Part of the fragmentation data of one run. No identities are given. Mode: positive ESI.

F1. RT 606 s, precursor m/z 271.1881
271.1873 [660]
231.0843 [119]
231.0643 [61]
230.2115 [48]
230.0807 [1000]
228.2462 [33]
158.9618 [63]
154.0557 [35]
145.1002 [35]
128.9507 [77]
98.1294 [29]
96.9610 [67]
79.9197 [31]
64.0658 [27]
52.0520 [23]

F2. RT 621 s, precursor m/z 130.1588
130.1589 [75]
127.9792 [73]
114.9654 [22]
113.9635 [1000]
112.9666 [211]
111.9681 [49]
89.0595 [84]
87.0038 [94]
82.9963 [23]
77.9986 [116]
75.0259 [23]
72.9370 [49]
68.9934 [42]

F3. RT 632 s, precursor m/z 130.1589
130.1589 [46]
127.9792 [67]
114.9653 [23]
113.9636 [1000]
112.9667 [126]
111.9682 [42]
89.0596 [39]
87.0040 [93]
82.9965 [25]
77.9987 [122]
72.9370 [58]
68.9935 [39]

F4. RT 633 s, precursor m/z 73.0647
73.0647 [1000]

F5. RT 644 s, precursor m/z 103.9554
95.0491 [377]
81.0123 [212]
77.0385 [339]
60.0809 [1000]

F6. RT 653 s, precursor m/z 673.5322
328.2667 [45]
304.2279 [76]
286.2175 [170]
285.9276 [25]
273.7215 [28]
265.9930 [24]
186.2417 [23]
122.1343 [22]
117.0728 [364]
93.0365 [91]
75.0259 [1000]

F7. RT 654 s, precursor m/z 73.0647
73.0646 [1000]

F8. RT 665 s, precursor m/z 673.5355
328.2666 [90]
304.2288 [114]
286.2191 [179]
117.0728 [302]
93.0365 [57]
89.0415 [22]
75.0259 [1000]

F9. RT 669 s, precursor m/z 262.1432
262.1431 [1000]
258.1509 [35]
221.1174 [61]
161.0962 [117]
113.9636 [31]
92.9897 [24]
75.0260 [323]

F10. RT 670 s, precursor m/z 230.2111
147.9517 [1000]

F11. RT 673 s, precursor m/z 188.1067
188.1067 [222]
173.0837 [265]
169.1581 [66]
147.9311 [296]
146.9802 [54]
145.0592 [316]
106.9043 [267]
105.9537 [260]
94.8699 [45]
80.0950 [61]
75.0258 [432]
70.0478 [67]
69.0446 [1000]

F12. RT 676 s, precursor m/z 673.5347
454.4841 [21]
328.2661 [85]
304.2301 [112]
286.2192 [148]
242.2308 [22]
117.0727 [309]
93.0363 [20]
75.0259 [1000]

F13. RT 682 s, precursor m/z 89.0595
72.0442 [1000]
70.0652 [832]

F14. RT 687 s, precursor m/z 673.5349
328.2657 [81]
304.2296 [106]
286.2193 [214]
117.0728 [295]
93.0363 [66]
89.0413 [33]
75.0259 [1000]

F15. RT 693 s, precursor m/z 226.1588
226.1587 [1000]
186.2213 [385]
143.9589 [214]
139.9874 [31]
127.9757 [20]
117.9794 [110]
115.9639 [48]
114.9558 [95]
99.9689 [385]
98.9611 [92]
69.9463 [17]

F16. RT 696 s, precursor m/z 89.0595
72.0805 [561]
72.0443 [1000]
70.0650 [505]
61.0285 [265]

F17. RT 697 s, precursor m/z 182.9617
169.0788 [87]
167.0995 [1000]
144.9817 [22]
143.0632 [760]
117.9793 [24]
103.9554 [98]
99.9689 [65]
98.9609 [24]
93.0365 [34]
75.0259 [320]
69.0447 [311]

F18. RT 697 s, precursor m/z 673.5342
328.2657 [95]
304.2297 [94]
286.2195 [207]
117.0729 [307]
93.0366 [61]
89.0417 [28]
75.0260 [1000]

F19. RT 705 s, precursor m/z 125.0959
59.8875 [1000]

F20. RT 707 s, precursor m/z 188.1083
188.1069 [70]
173.0827 [54]
147.9311 [149]
145.0589 [300]
127.9469 [38]
106.9045 [83]
105.9535 [88]
105.0756 [33]
95.0321 [31]
89.9483 [36]
77.0219 [64]
75.0260 [430]
70.0479 [35]
69.0447 [1000]

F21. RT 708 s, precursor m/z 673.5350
328.2649 [81]
304.2294 [92]
287.2235 [24]
286.2189 [214]
117.0727 [321]
93.0366 [53]
89.0414 [25]
75.0259 [1000]

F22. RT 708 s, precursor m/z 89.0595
72.0805 [752]
72.0443 [1000]
70.0650 [728]

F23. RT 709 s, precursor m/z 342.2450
321.3221 [75]
318.2248 [71]
301.1399 [820]
245.2030 [72]
218.9515 [70]
170.9514 [83]
117.0731 [112]
105.0330 [75]
101.1367 [55]
80.1063 [59]
75.0259 [1000]
60.0432 [49]

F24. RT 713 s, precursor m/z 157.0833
157.0831 [1000]
115.9640 [52]
102.0914 [39]
96.9687 [23]
93.0839 [23]
75.0258 [124]

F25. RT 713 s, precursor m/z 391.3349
304.2310 [52]
286.2192 [344]
149.0230 [1000]
117.0727 [217]
115.0359 [46]
75.0259 [711]
62.9974 [34]

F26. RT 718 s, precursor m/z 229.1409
229.1407 [1000]
187.2250 [65]
108.9792 [32]
95.0753 [41]
91.0123 [31]

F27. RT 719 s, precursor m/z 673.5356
328.2663 [98]
304.2289 [95]
286.2189 [224]
117.0728 [314]
93.0364 [43]
89.0415 [25]
75.0259 [1000]

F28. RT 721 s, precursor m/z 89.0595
72.0441 [1000]
70.0650 [754]
63.9936 [412]

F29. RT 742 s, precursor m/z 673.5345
328.2648 [114]
304.2299 [88]
286.2188 [219]
117.0727 [284]
93.0363 [63]
89.0415 [22]
75.0259 [1000]

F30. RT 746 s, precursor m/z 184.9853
169.0789 [97]
168.1028 [65]
167.0998 [1000]
143.0634 [685]
75.0260 [318]
69.0447 [315]

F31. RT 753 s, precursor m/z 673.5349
328.2655 [71]
304.2298 [77]
286.2194 [213]
117.0728 [307]
93.0364 [73]
75.0260 [1000]

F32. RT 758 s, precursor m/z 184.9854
169.0790 [81]
168.1015 [21]
167.0995 [1000]
143.0633 [633]
111.0911 [23]
93.0362 [28]
75.0259 [328]
69.0447 [224]

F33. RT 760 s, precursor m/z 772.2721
361.2395 [142]
360.2364 [512]
328.2671 [59]
299.0623 [134]
295.1035 [46]
281.0507 [322]
245.0063 [30]
239.0953 [176]
227.0216 [77]
225.0421 [401]
222.0865 [66]
221.0839 [1000]
209.0119 [141]
167.0561 [48]
149.0445 [685]
102.9139 [31]
75.0262 [34]
73.0467 [62]

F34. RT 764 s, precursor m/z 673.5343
328.2657 [88]
304.2310 [90]
286.2195 [226]
117.0728 [268]
93.0366 [70]
76.0256 [30]
75.0260 [1000]

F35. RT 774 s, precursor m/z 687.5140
608.5318 [38]
328.2657 [61]
319.8788 [31]
286.2199 [125]
226.1803 [39]
194.9541 [29]
136.8538 [33]
117.0728 [339]
76.0252 [30]
75.0259 [1000]

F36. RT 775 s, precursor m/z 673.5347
328.2668 [104]
304.2299 [99]
286.2189 [209]
117.0727 [304]
93.0362 [67]
75.0259 [1000]

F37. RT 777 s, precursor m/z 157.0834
157.0833 [1000]
129.6535 [22]
119.6435 [21]
103.2845 [26]
90.7432 [22]
73.9146 [19]
62.3892 [21]
51.3432 [21]

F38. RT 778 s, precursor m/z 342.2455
302.1458 [56]
301.1402 [419]
256.2091 [44]
117.0728 [134]
95.0857 [36]
93.0366 [63]
75.0260 [1000]

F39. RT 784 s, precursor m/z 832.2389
359.0279 [91]
356.0707 [118]
355.0689 [671]
344.9766 [123]
341.0159 [181]
299.0615 [389]
285.0091 [409]
282.0520 [99]
281.0510 [732]
268.9781 [197]
239.0945 [206]
227.0222 [83]
225.0426 [193]
222.0847 [112]
221.0842 [1000]
209.0115 [86]
149.0446 [664]
73.0467 [777]

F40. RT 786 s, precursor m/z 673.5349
328.2663 [80]
304.2295 [94]
286.2192 [217]
117.0729 [308]
93.0366 [33]
75.0260 [1000]

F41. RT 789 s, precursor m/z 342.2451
302.1441 [89]
301.1401 [781]
192.8446 [60]
185.1403 [58]
174.8994 [49]
163.8223 [53]
117.0728 [196]
75.0260 [1000]

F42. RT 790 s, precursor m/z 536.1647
454.8418 [33]
359.0258 [49]
344.9753 [138]
341.0191 [61]
326.9654 [38]
300.0654 [45]
299.0608 [556]
282.0501 [127]
281.0504 [1000]
225.0433 [32]
223.0634 [67]
221.0844 [195]
167.0556 [68]
149.0446 [614]
91.0573 [31]
85.0980 [29]
73.0467 [146]
55.9374 [21]

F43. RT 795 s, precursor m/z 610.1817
400.9839 [68]
356.0692 [131]
355.0687 [783]
344.9752 [78]
299.0606 [216]
286.0092 [83]
285.0090 [713]
282.0510 [53]
281.0505 [442]
268.9778 [363]
239.0945 [183]
225.0425 [52]
222.0849 [87]
221.0840 [891]
167.0553 [55]
149.0446 [434]
91.0572 [94]
73.0467 [1000]

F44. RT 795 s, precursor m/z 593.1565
508.2126 [31]
355.0677 [251]
299.0612 [63]
299.0291 [38]
286.0096 [37]
285.0090 [515]
281.0518 [166]
268.9785 [347]
239.0934 [64]
221.0834 [332]
149.0445 [226]
91.0572 [53]
73.0467 [1000]

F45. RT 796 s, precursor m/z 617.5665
563.5730 [597]
401.4233 [552]
360.0666 [534]
359.0642 [1000]
358.0664 [743]
350.1876 [466]
239.7393 [490]
208.8830 [445]
195.8258 [510]
170.1938 [491]
96.0066 [392]

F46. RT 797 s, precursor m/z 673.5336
328.2640 [84]
304.2297 [93]
286.2192 [204]
117.0729 [263]
93.0366 [65]
89.0415 [33]
75.0260 [1000]

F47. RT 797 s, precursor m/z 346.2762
304.2298 [287]
287.2220 [60]
286.2192 [572]
242.2293 [53]
230.2119 [57]
117.0728 [144]
93.0365 [78]
89.0415 [37]
75.0260 [1000]

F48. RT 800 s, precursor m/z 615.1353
615.1379 [786]
359.0646 [734]
358.0667 [658]
357.0664 [1000]
356.0691 [304]
355.0684 [189]
301.0590 [190]
289.0038 [235]
288.0070 [252]
287.0066 [635]
286.0092 [285]
285.0098 [225]
283.0482 [291]
270.9747 [199]
223.0808 [384]
222.0843 [225]
221.0840 [301]
149.0447 [237]

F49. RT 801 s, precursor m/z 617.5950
505.7643 [294]
388.8959 [363]
361.0604 [657]
360.0665 [583]
359.0659 [1000]
358.0672 [394]
288.0080 [331]
285.0463 [464]

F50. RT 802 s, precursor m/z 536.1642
344.9766 [165]
341.0175 [63]
326.9651 [50]
299.0607 [469]
282.0507 [139]
281.0504 [1000]
244.0858 [32]
225.0418 [31]
223.0644 [96]
221.0845 [136]
167.0554 [98]
162.1898 [26]
149.0446 [657]
73.0467 [155]

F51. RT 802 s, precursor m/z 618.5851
545.7933 [802]
451.4212 [1000]
385.9588 [960]
288.1396 [901]
280.9364 [713]
238.2248 [818]
208.1781 [729]
137.1323 [804]
98.0979 [674]

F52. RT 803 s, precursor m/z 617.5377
563.7720 [160]
472.1365 [157]
366.8902 [199]
361.0674 [244]
360.0662 [799]
359.0645 [1000]
357.0655 [218]
289.0052 [183]
288.0079 [243]
287.0057 [210]
224.0814 [242]
137.8269 [153]
119.8709 [149]
95.0096 [134]
91.0877 [146]

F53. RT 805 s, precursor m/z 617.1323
617.1375 [1000]
600.4058 [23]
361.0677 [65]
360.0667 [98]
359.0652 [224]
358.0656 [122]
357.0652 [117]
290.0067 [33]
289.0051 [81]
288.0078 [70]
287.0081 [99]
284.0502 [27]
283.0497 [31]
272.9743 [29]
225.0792 [26]
223.0819 [72]
151.0409 [27]
149.0439 [23]

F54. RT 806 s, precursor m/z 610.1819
400.9847 [66]
356.0698 [108]
355.0691 [776]
344.9757 [62]
299.0612 [205]
286.0098 [77]
285.0093 [652]
282.0514 [48]
281.0508 [443]
268.9781 [321]
266.9989 [87]
239.0947 [162]
225.0426 [48]
222.0852 [72]
221.0842 [874]
149.0448 [431]
91.0573 [58]
73.0468 [1000]

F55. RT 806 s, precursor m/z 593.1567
356.0706 [39]
355.0681 [274]
344.9758 [37]
299.0612 [103]
286.0090 [51]
285.0091 [596]
282.0515 [32]
281.0506 [202]
269.9788 [27]
268.9778 [287]
266.9988 [37]
239.0942 [76]
222.0848 [37]
221.0839 [378]
149.0446 [187]
91.0572 [96]
75.0258 [29]
73.0467 [1000]

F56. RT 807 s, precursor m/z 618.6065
121.8888 [1000]
116.9999 [856]
95.9498 [812]

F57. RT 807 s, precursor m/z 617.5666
406.9747 [311]
360.0681 [535]
359.0644 [1000]
358.0680 [600]
357.0709 [337]
289.0046 [501]
288.0097 [394]
287.0060 [366]
223.0813 [350]
149.0441 [312]

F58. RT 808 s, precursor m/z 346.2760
304.2294 [268]
287.2216 [53]
286.2191 [607]
242.2307 [55]
230.2125 [24]
117.0726 [161]
93.0363 [62]
89.0416 [23]
76.0255 [23]
75.0260 [1000]

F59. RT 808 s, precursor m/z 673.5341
328.2661 [95]
304.2302 [97]
287.2219 [20]
286.2194 [166]
117.0728 [278]
93.0366 [54]
89.0416 [28]
80.0492 [21]
75.0260 [1000]

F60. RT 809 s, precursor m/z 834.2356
357.0670 [170]
356.0697 [282]
355.0688 [544]
341.0169 [178]
300.0626 [206]
299.0609 [308]
286.0098 [152]
285.0088 [367]
283.0500 [193]
282.0521 [252]
281.0503 [590]
268.9787 [167]
239.0947 [174]
222.0850 [294]
221.0841 [1000]
149.0447 [649]
91.0573 [150]
73.0467 [960]

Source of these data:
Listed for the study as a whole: Aspergillaceae sp., Meruliaceae sp.
MS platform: Q Exactive Plus
Method: reverse phase LC-MS/MS, Q Exactive Plus
Material: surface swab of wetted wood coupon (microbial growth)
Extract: ethanol swab extract
Title: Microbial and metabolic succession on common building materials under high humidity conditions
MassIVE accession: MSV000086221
